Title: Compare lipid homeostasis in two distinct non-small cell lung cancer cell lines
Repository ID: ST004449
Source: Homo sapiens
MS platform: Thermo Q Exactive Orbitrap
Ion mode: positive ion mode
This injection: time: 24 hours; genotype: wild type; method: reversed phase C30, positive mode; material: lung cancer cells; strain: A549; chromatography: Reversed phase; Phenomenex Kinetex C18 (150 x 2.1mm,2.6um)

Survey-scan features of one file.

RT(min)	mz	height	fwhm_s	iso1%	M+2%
23.84	924.802	5.2e5	6	87	-
23.84	949.885	2.9e5	7	-	-
23.84	975.909	2.3e5	5	-	-
23.84	815.779	2.2e5	14	-	-
23.85	934.839	1.2e6	7	-	-
23.85	836.770	7.6e5	11	68	-
23.85	864.797	5.4e5	14	-	-
23.85	870.814	2.5e5	11	-	-
23.85	876.836	2.3e5	12	-	-
23.85	879.848	2.0e5	6	-	-
23.85	651.640	2.0e5	21	-	-
23.85	539.312	1.9e5	11	-	-
23.87	915.854	7.2e5	6	58	-
23.87	911.839	7.0e5	6	71	95
23.87	372.057	4.1e5	105	-	-
23.87	840.785	3.7e5	10	-	-
23.87	849.814	3.5e5	6	68	74
23.87	845.800	3.4e5	6	60	100
23.87	399.347	2.6e5	9	-	-
23.87	878.844	2.2e5	12	-	-
23.87	272.223	1.9e5	14	-	-
23.88	903.857	2.7e5	13	-	-
23.88	899.841	2.0e5	9	-	-
23.88	635.489	1.8e5	14	-	-
23.91	810.754	9.3e5	8	47	-
23.91	839.784	5.6e5	12	-	-
23.91	901.848	2.7e5	13	-	-
23.91	411.047	2.5e5	47	-	-
23.92	1041.925	1.9e5	18	-	-
23.92	847.654	1.9e5	13	-	-
23.94	421.322	2.2e5	36	-	-
23.95	526.316	3.9e5	14	-	-
23.95	284.295	2.4e5	134	-	-
23.95	816.717	2.1e5	20	-	-
23.95	1044.955	2.0e5	30	-	-
23.95	1039.916	1.9e5	11	-	-
23.96	916.828	2.0e5	8	-	-
23.96	479.320	1.9e5	13	-	-
23.98	1009.883	6.2e5	13	83	-
23.98	1037.909	2.8e5	15	-	-
23.98	293.174	2.7e5	30	-	-
23.98	1013.900	2.1e5	15	-	-
23.99	943.840	2.7e5	9	-	-
24.01	1004.863	2.0e5	15	-	-
24.01	1017.913	1.8e5	9	-	-
24.02	781.692	2.0e5	50	-	-
24.02	447.347	1.9e5	38	-	-
24.04	926.818	1.2e6	7	-	-
24.04	919.839	4.0e5	12	-	-
24.04	1026.954	2.8e5	20	-	-
24.04	999.924	2.7e5	8	-	-
24.04	994.904	2.7e5	31	-	-
24.04	554.348	2.5e5	24	-	-
24.04	788.723	2.4e5	11	-	-
24.04	1000.875	1.9e5	22	-	-
24.04	422.253	1.8e5	27	-	-
24.05	917.828	2.6e5	9	-	-
24.05	813.715	2.0e5	9	-	-
24.06	910.780	3.8e5	9	55	-
24.06	795.708	2.7e5	18	-	-
24.06	947.867	2.3e5	16	-	-
24.06	425.214	2.0e5	21	-	-
24.06	694.495	2.0e5	28	-	-
24.06	812.706	1.9e5	17	-	-
24.06	402.357	1.8e5	8	-	-
24.08	938.863	5.2e5	9	-	-
24.08	417.377	3.0e5	46	-	-
24.08	962.735	2.0e5	27	-	-
24.09	900.802	5.0e5	7	69	-
24.09	789.613	2.0e5	40	-	-
24.09	643.605	1.9e5	20	-	-
24.09	777.720	1.8e5	27	-	-
24.11	943.887	5.8e5	25	-	-
24.11	921.850	3.2e5	9	-	-
24.11	920.844	2.5e5	11	-	-
24.11	433.343	2.1e5	10	-	-
24.12	927.911	4.2e5	7	78	-
24.12	726.686	3.0e5	4	-	-
24.12	606.545	2.8e5	7	-	-
24.12	519.405	2.2e5	15	-	-
24.12	697.589	2.1e5	13	-	-
24.12	929.876	2.0e5	15	-	-
24.12	949.871	2.0e5	8	-	-
24.12	1057.969	1.8e5	4	-	-
24.12	971.861	1.8e5	7	-	-
24.14	884.767	5.0e5	6	64	40
24.14	926.906	4.1e5	9	-	-
24.14	900.741	3.9e5	8	51	53
24.14	881.753	2.6e5	9	55	-
24.14	529.303	2.2e5	6	-	-
24.14	732.547	2.2e5	11	-	-
24.14	1035.898	2.1e5	20	-	-
24.14	912.784	2.1e5	7	-	-
24.14	679.576	2.0e5	22	-	-
24.14	892.789	1.9e5	8	-	-
24.15	923.897	6.3e5	12	60	65
24.16	929.917	3.7e5	11	52	-
24.16	580.529	2.6e5	9	-	-
24.16	801.726	2.2e5	9	-	-
24.18	907.912	3.0e5	13	91	73
24.21	903.899	8.9e5	11	55	60
24.21	995.912	6.6e5	37	60	-
24.21	370.387	2.6e5	106	-	-
24.21	884.903	2.5e5	9	-	-
24.21	866.776	2.5e5	4	-	-
24.21	931.922	2.4e5	15	-	-
24.21	577.518	2.3e5	6	-	-
24.21	588.555	2.2e5	10	-	-
24.21	797.687	1.9e5	15	-	-
24.22	879.883	1.1e6	7	51	53
24.22	312.253	2.0e5	10	-	-
24.22	855.741	1.8e5	5	-	-
24.22	870.790	1.8e5	4	-	-
24.24	965.869	7.7e5	9	-	-
24.24	857.879	4.1e5	7	-	-
24.24	945.896	3.9e5	16	-	-
24.25	833.801	8.8e5	7	83	-
24.25	853.865	7.1e5	6	59	98
24.25	962.875	4.6e5	18	-	-
24.25	883.900	4.4e5	9	-	-
24.25	859.886	3.0e5	5	-	-
24.25	421.322	2.3e5	5	-	-
24.25	1044.952	2.3e5	51	-	-
24.25	609.593	1.9e5	9	-	-
24.25	886.909	1.9e5	7	-	-
24.25	674.592	1.9e5	31	-	-
24.25	439.230	1.8e5	6	-	-
24.26	849.854	1.2e6	6	64	74
24.26	835.807	1.2e6	6	74	-
24.26	827.781	9.6e5	7	72	38
24.26	832.798	4.2e5	5	-	-
24.26	953.836	2.8e5	7	-	-
24.26	461.194	2.6e5	9	-	-
24.26	679.669	1.9e5	106	-	-
24.28	831.795	4.0e5	7	-	-
24.29	740.701	4.1e5	124	-	-
24.31	709.613	1.9e5	8	-	-
24.34	505.303	4.9e5	11	-	-
24.34	946.899	2.9e5	11	-	-
24.34	791.735	2.1e5	32	-	-
24.35	724.529	5.4e5	13	58	-
24.35	944.890	3.6e5	14	-	-
24.35	427.209	1.8e5	17	-	-
24.36	502.293	7.1e5	13	40	-
24.36	928.833	6.8e5	7	-	-
24.36	942.883	4.4e5	24	-	-
24.36	1035.904	2.1e5	16	-	-
24.36	777.719	2.0e5	37	-	-
24.36	452.243	1.8e5	40	-	-
24.38	772.692	2.1e5	9	-	-
24.39	920.847	3.0e5	14	-	-
24.39	816.719	2.2e5	6	-	-
24.39	781.693	2.1e5	18	-	-
24.39	786.744	2.0e5	222	-	-
24.41	498.400	1.9e5	51	-	-
24.41	519.405	1.9e5	10	-	-
24.42	788.723	1.8e5	15	-	-
24.43	1011.901	7.4e5	35	-	-
24.43	919.841	6.3e5	11	-	-
24.43	1009.887	4.4e5	14	90	-
24.43	924.863	2.8e5	10	75	-
24.43	905.697	2.0e5	7	-	-
24.43	609.593	1.9e5	11	-	-
24.43	694.496	1.9e5	16	-	-
24.45	742.650	7.2e5	7	37	-
24.45	719.575	6.9e5	7	67	-
24.45	735.546	5.8e5	7	53	-
24.45	1008.883	3.5e5	12	-	-
24.45	916.831	3.3e5	8	-	-
24.45	724.728	2.4e5	25	-	-
24.45	697.590	2.1e5	13	-	-
24.45	606.468	2.1e5	10	-	-
24.46	839.790	3.1e5	8	-	-
24.46	929.881	2.0e5	10	-	-
24.48	899.850	2.7e5	8	-	-
24.48	933.897	2.3e5	7	-	-
24.49	890.816	6.5e5	8	51	-
24.49	921.852	6.1e5	14	53	59
24.49	996.915	4.6e5	8	75	77
24.49	980.863	3.8e5	8	-	-
24.49	437.345	2.5e5	14	-	-
24.49	1017.919	2.1e5	8	70	68
24.49	773.693	1.8e5	32	-	-
24.49	1021.932	1.8e5	6	-	-
24.49	498.285	1.8e5	4	-	-
24.50	987.889	9.2e5	15	52	47
24.50	901.856	4.0e5	11	78	-
24.50	991.900	3.7e5	8	84	106
24.50	900.852	3.2e5	7	-	-
24.50	999.929	2.9e5	19	-	-
24.50	907.879	2.9e5	11	42	-
24.50	918.845	2.5e5	11	-	-
24.50	789.613	2.4e5	30	-	-
24.52	961.873	6.1e5	24	-	-
24.52	971.908	4.2e5	10	-	-
24.52	994.912	2.9e5	12	-	-
24.52	973.916	2.9e5	8	-	-
24.52	866.814	2.6e5	22	-	-
24.52	386.196	2.1e5	36	-	-
24.52	1027.961	2.0e5	7	-	-
24.52	755.741	1.9e5	11	-	-
24.53	960.870	6.1e5	10	-	-
24.53	877.846	5.6e5	8	55	63
24.53	955.849	4.9e5	8	-	-
24.53	903.862	4.5e5	10	62	95
24.53	864.801	4.4e5	11	58	-
24.53	1016.920	3.0e5	21	-	-
24.53	1014.949	2.9e5	48	-	-
24.53	722.527	2.1e5	20	-	-
24.53	400.254	2.0e5	44	-	-
24.55	941.878	4.2e5	9	74	-
24.55	892.827	3.8e5	12	-	-
24.55	873.831	3.1e5	6	-	-
24.55	881.861	2.8e5	10	-	-
24.55	1057.968	2.5e5	33	-	-
24.55	906.875	2.5e5	14	-	-
24.56	867.812	9.3e5	8	61	41
24.56	875.838	4.8e5	9	56	-
24.56	874.835	3.5e5	8	-	-
24.56	944.889	2.9e5	8	-	-
24.56	871.825	2.7e5	8	60	-
24.56	408.311	2.2e5	28	-	-
24.56	786.744	2.0e5	19	-	-
24.58	972.913	2.4e5	11	-	-
24.59	210.204	2.0e5	21	-	-
24.60	478.402	2.0e5	5	-	-
24.60	696.649	1.9e5	15	-	-
24.60	527.319	1.8e5	6	-	-
24.60	223.064	1.8e5	8	-	-
24.62	1532.392	4.1e5	8	103	53
24.62	773.731	2.2e5	28	-	-
24.62	711.688	1.9e5	15	-	-
24.63	838.785	5.7e5	7	-	-
24.65	1279.198	2.2e5	4	-	-
24.65	1000.873	1.9e5	14	-	-
24.66	1017.922	2.4e5	14	-	-
24.66	772.692	2.0e5	22	-	-
24.66	1246.162	1.9e5	21	-	-
24.69	1234.141	7.8e5	8	72	40
24.70	738.744	2.6e5	37	-	-
24.72	962.889	6.1e5	11	-	-
24.72	797.687	2.9e5	71	-	-
24.72	1037.915	2.0e5	19	84	100
24.72	440.358	1.9e5	22	-	-
24.73	466.380	2.4e5	33	-	-
24.73	786.708	2.0e5	20	-	-
24.73	269.259	1.8e5	38	-	-
24.75	930.848	8.8e5	12	77	-
24.75	1041.930	2.9e5	21	-	-
24.75	577.447	2.8e5	51	-	-
24.75	674.591	1.9e5	4	-	-
24.75	781.692	1.8e5	12	-	-
24.77	961.886	7.9e5	15	-	-
24.77	405.227	2.2e5	17	-	-
24.77	651.667	1.9e5	50	-	-
24.77	715.633	1.9e5	9	-	-
24.77	788.723	1.9e5	10	-	-
24.79	695.574	2.4e5	8	-	-
24.79	554.348	1.9e5	17	-	-
24.80	928.833	3.0e5	5	72	-
24.82	945.905	1.2e6	10	57	-
24.82	943.897	1.1e6	11	75	-
24.82	941.893	8.0e5	12	83	-
24.82	960.878	3.9e5	27	-	-
24.82	390.068	2.2e5	20	-	-
24.83	690.618	6.3e5	7	63	-
24.83	912.798	3.3e5	10	50	-
24.83	949.875	2.4e5	13	-	-
24.84	695.644	3.3e5	37	-	-
24.84	718.646	2.8e5	9	-	-
24.84	330.162	1.9e5	26	-	-
24.86	949.923	7.9e5	14	49	46
24.86	312.253	2.0e5	53	-	-
24.87	608.561	2.6e5	5	-	-
24.87	953.933	2.2e5	7	-	-
24.87	256.246	2.2e5	52	-	-
24.87	851.621	2.0e5	43	-	-
24.87	1007.866	2.0e5	26	-	-
24.89	933.941	4.3e5	9	45	98
24.89	722.527	2.4e5	35	-	-
24.89	402.357	1.8e5	30	-	-
24.89	736.540	1.8e5	8	-	-
24.90	925.910	1.1e6	9	69	93
24.90	801.725	2.8e5	9	-	-
24.90	886.780	2.1e5	11	75	-
24.90	902.756	2.0e5	6	-	-
24.90	674.591	1.8e5	7	-	-
24.92	929.925	9.5e5	9	51	77
24.92	907.916	7.3e5	10	55	57
24.92	679.575	2.4e5	46	-	-
24.92	356.228	1.9e5	10	-	-
24.93	743.721	1.9e5	38	-	-
24.97	859.825	7.1e5	6	-	-
24.97	883.905	5.5e5	8	61	79
24.97	726.686	3.9e5	26	-	-
24.97	911.932	3.0e5	13	71	68
24.97	897.655	2.9e5	38	-	-
24.97	696.649	1.9e5	14	-	-
24.99	389.065	1.1e6	515	-	-
24.99	861.832	1.1e6	7	84	-
24.99	879.892	1.0e6	7	55	104
24.99	860.828	6.6e5	6	-	-
24.99	887.918	3.7e5	5	72	-
24.99	999.927	2.2e5	9	-	-
24.99	404.352	2.0e5	48	-	-
25.00	480.309	1.9e5	3	-	-
25.00	664.510	1.8e5	3	-	-
25.02	742.649	4.4e5	8	-	-
25.02	971.916	2.0e5	16	-	-
25.04	1015.918	6.1e5	107	-	-
25.04	716.635	4.9e5	7	-	-
25.04	1035.907	4.3e5	6	79	89
25.04	505.303	2.8e5	11	-	-
25.04	752.559	2.6e5	9	-	-
25.04	1034.904	2.2e5	7	-	-
25.04	577.447	2.1e5	25	-	-
25.04	554.348	1.9e5	30	-	-
25.04	724.729	1.9e5	9	-	-
25.06	1039.925	3.4e5	14	-	-
25.06	721.588	2.3e5	4	-	-
25.07	990.909	2.4e5	17	89	-
25.07	949.878	2.2e5	10	-	-
25.07	433.343	2.2e5	12	-	-
25.07	962.735	2.1e5	35	-	-
25.07	1246.162	1.9e5	22	66	-
25.09	502.293	3.4e5	9	-	-
25.10	326.313	2.1e5	9	-	-
25.10	755.569	2.0e5	19	-	-
25.11	1009.893	1.9e5	12	-	-
25.13	1017.927	3.8e5	17	-	-
25.13	1010.894	2.0e5	9	-	-
25.13	427.209	1.9e5	27	-	-
25.13	674.591	1.8e5	5	-	-
25.14	922.862	2.7e5	12	-	-
25.14	866.816	2.1e5	4	-	-
25.16	574.317	8.6e5	406	-	-
25.16	1014.912	6.0e5	26	-	-
25.16	1019.929	2.3e5	9	-	-
25.16	790.557	2.1e5	12	-	-
25.16	786.745	2.1e5	23	-	-
25.16	797.723	2.1e5	8	-	-
25.16	781.692	2.0e5	10	-	-
25.17	1016.923	3.3e5	23	-	-
25.17	918.847	2.3e5	7	-	-
25.17	210.204	2.2e5	31	-	-
25.17	1000.873	1.8e5	8	-	-
25.19	923.866	5.3e5	8	-	-
25.19	726.685	2.9e5	8	-	-
25.19	1026.956	2.8e5	82	-	-
25.19	1025.949	2.2e5	6	-	-
25.19	933.903	2.0e5	7	-	-
25.19	548.928	2.0e5	16	-	-
25.20	952.890	3.2e5	29	-	-
25.20	1023.945	1.9e5	6	-	-
25.21	565.083	5.9e5	232	-	-
25.21	921.859	3.7e5	10	-	-
25.21	925.875	2.9e5	11	58	-
25.23	895.843	4.1e5	9	76	73
25.23	764.678	3.8e5	12	-	-
25.23	795.708	2.8e5	47	-	-
25.23	924.870	2.7e5	10	-	-
25.23	830.771	2.5e5	26	-	-
25.23	425.215	2.4e5	48	-	-
25.23	997.937	2.0e5	18	-	-
25.23	542.338	1.9e5	19	-	-
25.24	859.684	2.3e5	43	-	-
25.24	999.928	2.0e5	18	-	-
25.24	931.896	1.9e5	8	-	-
25.27	466.259	6.8e5	492	-	-
25.27	646.632	3.1e5	20	-	-
25.27	773.731	2.6e5	23	-	-
25.27	905.877	2.6e5	8	-	-
25.27	715.634	2.3e5	38	-	-
25.27	892.834	2.2e5	8	-	-
25.27	941.854	2.1e5	29	-	-
25.27	651.640	2.1e5	27	-	-
25.27	635.991	1.8e5	7	-	-
25.28	907.884	2.5e5	9	-	-
25.28	903.869	2.1e5	6	80	-
25.30	781.692	2.2e5	8	-	-
25.30	690.641	2.1e5	19	-	-
25.30	1040.931	1.8e5	7	-	-
25.31	679.575	2.6e5	34	-	-
25.31	776.685	2.0e5	22	-	-
25.33	1037.922	1.8e5	9	-	-
25.34	461.194	2.4e5	22	-	-
25.34	566.550	2.2e5	10	-	-
25.34	509.475	1.9e5	20	-	-
25.37	839.817	2.4e5	12	-	-
25.37	789.726	1.8e5	10	-	-
25.40	671.575	2.3e5	8	-	-
25.41	463.389	5.1e5	41	-	-
25.41	694.649	2.6e5	6	-	-
25.41	789.613	2.4e5	65	-	-
25.41	490.384	2.0e5	16	-	-
25.41	712.642	2.0e5	26	-	-
25.43	465.377	1.0e6	850	19	-
25.43	958.880	3.3e5	19	85	-
25.43	815.736	2.4e5	100	-	-
25.43	813.715	2.2e5	19	-	-
